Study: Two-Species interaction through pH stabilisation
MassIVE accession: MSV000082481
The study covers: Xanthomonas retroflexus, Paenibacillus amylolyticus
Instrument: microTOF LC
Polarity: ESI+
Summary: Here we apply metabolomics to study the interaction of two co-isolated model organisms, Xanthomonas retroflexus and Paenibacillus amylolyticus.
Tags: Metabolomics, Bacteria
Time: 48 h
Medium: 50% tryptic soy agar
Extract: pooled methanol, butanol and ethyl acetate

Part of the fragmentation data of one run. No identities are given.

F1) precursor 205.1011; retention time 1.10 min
118.066	100
143.074	69
146.062	59
115.056	42
142.067	34
130.067	28
117.061	26
144.082	24
132.080	19
170.063	14
159.095	12
119.068	11
116.062	8
91.051	8
188.074	7
131.071	5

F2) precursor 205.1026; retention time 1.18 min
118.066	100
143.073	61
146.061	52
115.055	48
144.081	38
117.060	34
130.065	27
142.067	27
132.081	24
170.062	20
116.058	12
147.067	9
188.070	9
159.094	8
119.070	8
91.054	7
158.082	5
155.061	4
171.066	4
133.085	3
131.068	3
160.084	3
127.055	3
140.053	3
145.083	3

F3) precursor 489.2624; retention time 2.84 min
245.131	100
246.133	23
120.082	19
233.133	18
211.152	14
263.142	13
217.136	12
154.076	10
183.150	8
261.125	5
189.120	5

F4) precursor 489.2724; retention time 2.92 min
245.132	100
246.135	20
120.082	14
154.077	8
217.137	8
247.133	2
229.153	1
218.137	1
172.114	1
171.079	1

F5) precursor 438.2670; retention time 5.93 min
297.245	100
298.250	15
149.133	11
266.253	7
205.195	4

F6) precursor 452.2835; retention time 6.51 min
311.261	100
312.265	21
280.264	12
121.103	3
292.968	3
219.216	3
237.220	3
281.274	2
313.268	2
98.983	2
155.014	2
173.023	1

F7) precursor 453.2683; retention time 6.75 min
313.279	100
314.280	24
282.286	10
257.249	9
311.261	9
275.262	4
315.284	3

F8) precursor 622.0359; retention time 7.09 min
622.030	100
540.006	19
477.989	7
558.015	5
475.995	5
455.993	5
393.971	4
289.942	3
415.975	3
351.965	3
413.980	3
331.958	2
269.940	2
457.984	2
287.953	2
329.961	2
288.937	1
395.971	1
299.166	1
274.934	1
541.010	1
373.966	1

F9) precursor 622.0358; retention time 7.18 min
622.031	100
540.007	19
558.017	7
475.991	5
477.989	5
413.976	5
393.972	4
455.994	4
289.946	4
541.005	3
415.973	3
287.947	3
269.941	2
331.954	2
351.965	2
274.930	2
373.966	2
311.951	2
290.936	2
329.953	1
411.987	1
333.955	1

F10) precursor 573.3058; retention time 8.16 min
573.300	100
139.086	12
333.092	9
332.085	7
267.133	5
443.235	5
196.096	5
555.291	3
268.140	3
405.110	2
444.236	2
334.091	2
197.104	1

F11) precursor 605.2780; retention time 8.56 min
605.270	100
171.058	90
333.091	60
332.084	59
299.107	44
267.132	27
139.085	23
334.090	11
300.107	10
170.051	9
268.137	9
196.094	8
203.027	8
172.059	8
281.091	7
301.106	7
335.087	6
228.058	6

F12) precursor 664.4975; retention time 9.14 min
523.472	100
521.457	69
524.477	38
522.457	34
268.267	19
299.262	14
525.478	6
95.086	5
300.264	5
237.226	5
225.220	4
123.121	4
207.210	4
109.102	4
223.206	4
137.133	3
269.269	3
311.263	3
297.245	3
211.211	3
151.148	3
254.252	3
111.119	3
